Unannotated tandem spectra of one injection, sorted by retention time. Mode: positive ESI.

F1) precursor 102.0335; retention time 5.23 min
79.017 = 50, 84.961 = 44, 88.023 = 62, 97.029 = 100, 98.880 = 22, 100.032 = 12

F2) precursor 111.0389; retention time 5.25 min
87.003 = 100, 96.995 = 7, 97.026 = 86, 99.016 = 83

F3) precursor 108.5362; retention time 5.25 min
76.906 = 5, 78.017 = 24, 82.072 = 20, 97.515 = 26, 98.512 = 100, 99.200 = 5

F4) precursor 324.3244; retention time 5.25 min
98.880 = 1, 191.041 = 12, 239.137 = 10, 247.229 = 11, 261.122 = 9, 265.137 = 10, 276.251 = 6, 279.701 = 12, 280.313 = 6, 285.174 = 12, 301.236 = 10, 303.144 = 9, 303.184 = 14, 305.203 = 10, 309.232 = 10, 324.328 = 100

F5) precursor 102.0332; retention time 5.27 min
79.016 = 86, 88.023 = 81, 97.025 = 100, 100.034 = 73

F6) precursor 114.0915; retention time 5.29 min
78.936 = 10, 114.091 = 100

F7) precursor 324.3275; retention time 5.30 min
134.998 = 20, 191.006 = 24, 199.062 = 15, 208.067 = 12, 209.253 = 20, 211.078 = 17, 220.026 = 18, 251.123 = 13, 257.141 = 9, 259.077 = 13, 283.193 = 20, 285.276 = 19, 300.923 = 17, 302.954 = 17, 307.092 = 18, 315.097 = 6, 321.952 = 19, 324.326 = 100

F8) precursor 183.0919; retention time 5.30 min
84.959 = 22, 89.939 = 10, 97.969 = 27, 105.036 = 20, 106.941 = 28, 113.961 = 23, 123.119 = 26, 130.967 = 33, 141.961 = 42, 156.135 = 100, 158.974 = 21, 159.969 = 71, 160.081 = 31, 161.905 = 3, 163.104 = 31, 169.073 = 12, 183.089 = 21

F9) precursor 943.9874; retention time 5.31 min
182.089 = 30, 313.216 = 23, 394.849 = 33, 396.807 = 44, 452.513 = 27, 524.999 = 30, 551.858 = 30, 556.168 = 46, 592.936 = 23, 677.176 = 23, 677.771 = 32, 715.090 = 38, 780.962 = 25, 803.005 = 23, 815.657 = 34, 877.563 = 39, 943.985 = 38, 944.001 = 100

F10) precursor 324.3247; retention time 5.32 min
109.113 = 15, 119.081 = 14, 131.106 = 14, 177.126 = 19, 186.920 = 14, 224.144 = 16, 257.135 = 14, 266.025 = 18, 267.187 = 12, 295.123 = 18, 300.144 = 16, 303.113 = 13, 303.290 = 14, 308.271 = 14, 313.124 = 13, 317.197 = 15, 319.044 = 20, 324.326 = 100

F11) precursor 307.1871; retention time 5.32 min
80.948 = 34, 192.846 = 20, 217.052 = 14, 219.054 = 25, 220.070 = 29, 249.148 = 56, 250.151 = 28, 255.150 = 55, 266.038 = 34, 267.090 = 27, 275.063 = 4, 276.869 = 40, 281.113 = 42, 286.108 = 19, 292.193 = 28, 303.179 = 20, 307.188 = 100

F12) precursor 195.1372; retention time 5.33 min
109.098 = 33, 111.079 = 63, 123.009 = 39, 123.035 = 53, 135.113 = 48, 136.085 = 41, 142.061 = 43, 149.094 = 34, 152.067 = 59, 159.112 = 39, 160.077 = 46, 163.076 = 50, 169.073 = 41, 172.089 = 42, 173.080 = 55, 175.121 = 39, 181.090 = 54, 195.140 = 100

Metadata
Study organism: Homo sapiens
Mass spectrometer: maXis
Method: UPLC-Q-TOF maXis positive mode
Material: personal beauty product
Project: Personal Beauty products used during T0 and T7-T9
